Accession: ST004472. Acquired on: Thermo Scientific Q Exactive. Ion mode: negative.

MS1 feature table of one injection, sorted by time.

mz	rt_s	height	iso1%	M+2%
113.024	167	1.2e5	-	-
269.933	167	1.2e5	-	-
187.097	167	1.2e5	-	-
95.980	167	1.1e5	-	-
363.264	167	2.6e5	-	-
217.984	167	2.5e5	-	-
423.686	167	2.2e5	-	-
349.166	167	2.1e5	-	-
233.012	167	1.7e5	-	-
218.976	167	1.3e5	-	-
309.170	167	1.2e5	-	-
419.243	167	1.2e5	-	-
302.991	168	2.1e5	-	-
92.034	168	1.2e5	-	-
110.939	168	6.7e5	-	-
451.305	168	6.3e5	-	-
183.066	168	6.0e5	-	-
199.133	168	2.6e5	-	-
298.046	168	2.3e5	-	-
85.029	168	2.2e5	-	-
665.301	168	8.2e5	31	-
201.113	168	2.8e5	-	-
503.207	168	2.7e5	-	-
315.057	168	2.2e5	-	-
179.071	168	2.2e5	-	-
476.191	168	2.0e5	-	-
191.107	168	1.9e5	-	-
744.476	168	1.5e5	-	-
255.160	168	1.4e5	-	-
459.368	168	1.3e5	-	-
330.273	168	1.2e5	-	-
129.092	169	8.8e5	8	-
313.119	169	5.0e5	-	-
374.045	169	1.5e5	-	-
241.144	169	1.3e5	-	-
451.169	169	1.1e5	-	-
228.204	169	1.1e5	-	-
473.539	169	2.0e5	-	-
283.155	169	1.9e5	-	-
285.207	169	1.5e5	-	-
108.021	169	1.5e5	-	-
221.081	169	1.2e5	-	-
529.316	169	1.1e5	-	-
329.190	169	5.4e5	-	-
459.201	169	3.0e5	-	-
743.472	169	2.9e5	-	-
461.347	169	1.8e5	-	-
428.337	169	1.2e5	-	-
803.493	169	1.2e5	-	-
449.173	170	3.5e5	40	-
493.122	170	2.7e5	31	106
165.055	170	2.7e5	-	-
457.186	170	2.6e5	-	-
472.887	170	2.4e5	-	-
195.138	170	1.6e5	-	-
827.399	170	1.5e5	62	-
519.202	170	1.4e5	-	-
197.118	170	1.3e5	-	-
139.076	170	1.3e5	-	-
333.228	170	3.5e5	-	-
579.138	170	3.0e5	-	-
473.552	170	2.2e5	-	-
149.060	170	2.2e5	-	-
239.128	170	1.7e5	-	-
133.066	170	1.5e5	-	-
373.045	170	3.8e5	-	-
175.024	170	3.3e5	-	-
403.269	170	2.6e5	-	-
215.165	170	1.5e5	-	-
600.229	171	4.8e5	33	-
116.050	171	1.9e5	-	-
297.170	171	1.6e5	-	-
118.030	171	1.3e5	-	-
223.097	171	1.3e5	-	-
301.144	171	1.1e5	-	-
433.316	171	8.5e5	31	-
455.315	171	1.5e5	-	-
590.208	171	1.1e5	-	-
478.226	171	4.4e5	24	-
446.189	171	3.8e5	-	-
132.045	171	1.4e5	-	-
385.178	171	1.1e5	-	-
174.059	171	3.7e5	-	-
299.259	172	1.5e5	-	-
281.139	172	1.3e5	-	-
159.064	172	1.7e5	-	-
602.246	172	1.5e5	-	-
271.155	172	1.2e5	-	-
193.123	172	1.1e5	-	-
436.141	172	7.6e5	31	-
151.040	172	4.8e5	-	-
533.217	172	3.1e5	33	-
227.128	172	2.3e5	-	-
264.625	172	2.1e5	-	-
100.004	172	1.9e5	-	-
155.071	172	1.5e5	-	-
448.174	172	1.2e5	-	-
267.160	172	1.1e5	-	-
460.216	173	6.8e5	26	-
255.009	173	5.0e5	-	-
462.231	173	4.5e5	33	-
162.056	173	3.2e5	-	-
492.279	173	2.2e5	44	-
136.040	173	2.2e5	-	-
444.161	173	1.9e5	-	-
577.373	173	1.5e5	-	-
926.470	173	1.4e5	-	-
209.118	173	1.3e5	-	-
265.144	173	1.3e5	-	-
490.263	173	6.3e5	35	-
313.238	173	5.0e5	20	-
448.216	173	3.8e5	34	-
185.118	173	2.4e5	-	-
467.155	173	8.1e5	29	-
464.247	173	4.1e5	30	-
574.268	173	2.8e5	31	-
331.191	173	1.6e5	-	-
327.181	173	1.5e5	-	-
466.263	173	1.5e5	-	-
211.097	173	1.3e5	-	-
343.072	174	5.1e5	27	-
90.019	174	4.0e5	-	-
166.040	174	2.4e5	-	-
167.037	174	1.5e5	-	-
226.060	174	1.3e5	-	-
86.024	174	1.2e5	-	-
503.337	174	1.2e5	-	-
461.248	174	3.9e5	53	-
270.617	174	3.8e5	38	-
513.903	174	2.6e5	-	-
377.233	174	1.2e5	-	-
365.196	174	1.1e5	-	-
514.664	175	2.8e5	-	-
149.009	175	2.6e5	-	-
169.087	175	1.6e5	-	-
441.020	175	1.2e5	-	-
491.358	175	3.1e5	27	-
140.035	175	1.7e5	-	-
681.376	175	1.1e5	-	-
271.625	175	3.7e5	24	-
513.914	175	3.2e5	29	-
351.217	175	2.8e5	-	-
333.207	175	2.3e5	-	-
110.939	175	1.9e5	-	-
79.957	175	1.9e5	-	-
405.285	175	1.8e5	-	-
317.175	175	1.4e5	-	-
415.139	175	1.3e5	-	-
173.118	175	1.1e5	-	-
213.113	175	1.1e5	-	-
260.103	176	4.4e5	14	-
199.097	176	1.6e5	-	-
462.196	176	1.2e5	-	-
518.283	176	1.2e5	-	-
834.527	176	1.1e5	70	-
171.102	176	5.5e5	13	-
135.045	176	3.3e5	-	-
241.039	176	2.3e5	-	-
514.645	176	2.1e5	-	-
479.373	176	1.6e5	-	-
810.527	176	1.4e5	55	-
157.050	176	1.3e5	-	-
183.102	176	1.1e5	-	-
883.532	176	1.1e5	-	-
311.222	176	1.6e5	-	-
287.150	176	1.3e5	-	-
325.165	176	1.2e5	-	-
209.045	176	3.0e5	-	-
215.092	176	1.8e5	-	-
389.256	177	2.6e5	-	-
206.082	177	4.2e5	19	-
438.231	177	3.5e5	-	-
522.182	177	2.4e5	30	-
436.216	178	2.8e5	-	-
434.200	178	1.3e5	-	-
766.538	178	5.8e5	46	14
136.891	178	4.8e5	-	-
762.507	178	3.0e5	51	-
146.024	178	2.5e5	-	-
790.538	178	1.9e5	53	-
135.894	178	1.8e5	-	-
857.517	178	1.8e5	-	-
166.062	178	1.6e5	-	-
408.185	178	3.8e5	-	-
738.506	178	1.7e5	49	-
764.521	178	1.6e5	50	-
194.057	178	1.5e5	-	-
461.181	178	1.3e5	-	-
299.026	179	2.6e5	-	-
228.044	179	1.2e5	-	-
412.216	179	6.0e5	25	-
101.060	179	4.2e5	-	-
150.056	179	1.2e5	-	-
160.043	179	5.2e5	-	-
439.282	179	3.0e5	-	-
353.013	179	2.0e5	-	-
400.180	179	2.0e5	-	-
504.242	179	1.9e5	-	-
485.179	179	1.7e5	-	-
99.045	179	1.7e5	-	-
345.087	180	4.0e5	-	-
449.202	180	3.6e5	-	-
410.220	180	1.3e5	-	-
275.045	180	1.3e5	-	-
243.123	180	1.3e5	-	-
301.121	180	1.2e5	-	-
201.076	180	1.1e5	-	-
242.176	180	8.8e5	16	-
449.173	180	6.7e5	47	31
793.349	180	2.8e5	-	-
200.050	180	1.5e5	-	-
303.137	180	1.5e5	-	-
480.242	180	1.3e5	-	-
127.040	180	1.3e5	-	-
337.215	180	1.3e5	-	-
354.134	180	1.2e5	-	-
399.679	180	1.2e5	-	-
171.066	180	1.2e5	-	-
506.258	180	1.1e5	-	-
285.207	180	7.6e5	19	-
331.142	180	2.8e5	-	-
525.664	180	2.5e5	66	-
406.425	180	2.5e5	-	-
245.093	180	2.1e5	-	-
451.213	180	1.9e5	-	-
250.019	180	1.8e5	-	-
434.161	180	1.7e5	-	-
610.267	180	1.7e5	-	-
241.108	180	1.6e5	-	-
187.097	180	1.2e5	-	-
278.153	180	1.1e5	-	-
333.091	181	4.4e5	-	-
427.169	181	4.3e5	25	35
367.213	181	2.8e5	-	-
384.185	181	2.6e5	-	-
87.045	181	2.6e5	-	-
606.312	181	2.4e5	-	-
645.303	181	2.0e5	-	-
573.231	181	1.9e5	-	-
524.657	181	1.8e5	-	-
314.143	181	1.5e5	-	-
299.186	181	1.5e5	-	-
949.493	181	1.3e5	74	-
323.180	181	1.3e5	-	-
428.210	181	1.3e5	-	-
503.258	181	1.3e5	-	-
311.180	181	1.3e5	-	-
353.233	181	1.3e5	-	-
540.329	181	1.2e5	-	-
405.205	181	1.2e5	-	-
537.664	181	1.2e5	-	-
319.131	181	1.2e5	-	-
468.217	181	1.1e5	-	-
697.356	181	1.1e5	-	-
331.176	181	1.1e5	-	-
841.578	181	1.1e5	-	-
661.275	181	7.9e5	35	-
620.335	181	6.3e5	39	-
557.301	181	6.3e5	-	-
604.318	181	6.2e5	-	-
643.288	181	5.6e5	41	-
524.298	181	5.3e5	-	-
257.175	181	5.2e5	-	-
526.293	181	5.1e5	27	34
628.361	181	4.8e5	31	-
478.294	181	3.9e5	-	-
158.028	181	3.8e5	-	-
231.077	181	3.2e5	-	-
504.309	181	3.2e5	-	-
608.299	181	3.0e5	-	-
606.284	181	2.4e5	-	-
423.165	181	2.2e5	-	-
635.320	181	1.8e5	-	-
474.147	181	1.8e5	-	-
288.018	181	1.8e5	-	-
522.252	181	1.7e5	-	-
229.144	181	1.6e5	-	-
481.235	181	1.6e5	-	-
157.087	181	1.6e5	-	-
185.081	181	1.6e5	-	-
868.604	181	1.5e5	-	-
305.160	181	1.5e5	-	-
465.144	181	1.5e5	-	-
231.123	181	1.4e5	-	-
343.212	181	1.4e5	-	-
588.331	181	1.4e5	-	-
241.030	181	1.4e5	-	-
299.150	181	1.3e5	-	-
901.497	181	1.2e5	-	-
552.329	181	1.2e5	-	-
283.191	181	1.2e5	-	-
482.257	181	1.2e5	-	-
413.057	181	1.2e5	-	-
864.573	181	1.2e5	-	-
513.909	181	1.2e5	-	-
277.144	181	1.2e5	-	-
302.143	181	1.1e5	-	-
251.128	181	1.1e5	-	-
525.215	181	3.7e5	31	46
597.304	181	2.1e5	-	-
409.235	181	1.9e5	-	-
315.181	181	1.8e5	-	-
369.228	181	1.7e5	-	-
460.245	181	1.6e5	-	-
279.160	181	1.5e5	-	-
419.667	181	1.5e5	-	-
485.091	181	1.4e5	-	-
552.284	181	1.3e5	-	-
271.191	181	1.3e5	-	-
695.370	181	1.2e5	-	-
596.252	181	1.1e5	-	-
438.261	181	1.1e5	-	-
595.288	182	6.4e5	33	-
204.066	182	3.7e5	-	-
576.285	182	3.7e5	41	-
577.249	182	3.7e5	-	-
433.235	182	3.1e5	28	-
571.288	182	3.1e5	-	-
285.126	182	2.5e5	-	-
426.196	182	2.1e5	-	-
317.161	182	2.1e5	-	-
636.331	182	1.9e5	-	-
243.160	182	1.7e5	-	-
440.162	182	1.6e5	-	-
631.312	182	1.4e5	-	-
385.223	182	1.3e5	-	-
245.139	182	1.2e5	-	-
225.007	182	1.2e5	-	-
313.165	182	1.1e5	-	-
514.670	182	1.1e5	-	-
159.056	182	8.1e5	-	-
422.162	182	7.7e5	-	-
528.308	182	6.2e5	36	-
498.263	182	5.7e5	-	-
605.300	182	5.1e5	-	-
114.038	182	4.5e5	-	-
307.112	182	4.4e5	-	-
634.317	182	4.3e5	-	-
489.238	182	4.0e5	28	-
173.004	182	3.9e5	-	-
178.051	182	3.4e5	-	-
457.235	182	3.2e5	33	-
560.276	182	3.2e5	-	-
544.316	182	3.2e5	28	-
605.322	182	3.0e5	-	-
477.281	182	2.8e5	-	-
303.146	182	2.6e5	-	-
817.534	182	2.1e5	-	-
436.245	182	2.1e5	-	-
663.289	182	1.8e5	-	-
501.664	182	1.7e5	-	-
840.574	182	1.6e5	-	-
273.170	182	1.5e5	-	-
506.324	182	1.3e5	-	-
202.054	182	1.3e5	-	-
479.297	182	1.2e5	-	-
607.316	182	1.1e5	-	-
224.165	182	1.1e5	-	-
609.304	182	1.1e5	-	-
383.207	182	1.1e5	-	-
470.280	182	1.1e5	-	-
295.155	182	1.1e5	-	-
454.111	182	4.0e5	22	-
462.285	182	4.0e5	33	-
158.082	182	3.9e5	-	-
130.087	182	3.1e5	-	-
496.267	182	2.3e5	-	-
360.239	182	2.1e5	-	-
274.111	182	1.9e5	-	-
525.302	182	1.7e5	-	-
610.316	182	1.4e5	-	-
286.050	182	1.3e5	-	-
850.320	182	1.2e5	83	-
458.138	182	1.1e5	-	-
241.073	182	3.0e5	-	-
146.028	182	2.7e5	-	-
406.434	182	2.5e5	-	-
338.012	182	1.3e5	-	-
442.143	183	5.9e5	-	-
99.008	183	3.5e5	-	-
103.040	183	2.9e5	-	-
378.131	183	2.9e5	-	-
405.909	183	2.7e5	-	-
508.340	183	2.6e5	-	-
844.563	183	2.5e5	-	-
840.530	183	2.0e5	51	-
180.077	183	1.7e5	-	-
444.140	183	1.7e5	-	-
272.034	183	1.1e5	-	-
258.055	183	6.4e5	-	-
147.066	183	4.4e5	-	-
261.054	183	2.6e5	-	-
499.266	183	1.6e5	-	-
398.104	183	1.6e5	-	-
159.066	183	1.6e5	-	-
515.101	183	4.7e5	-	-
816.530	183	4.1e5	-	-
98.024	183	2.8e5	-	-
531.123	183	2.7e5	-	-
406.422	183	2.1e5	-	-
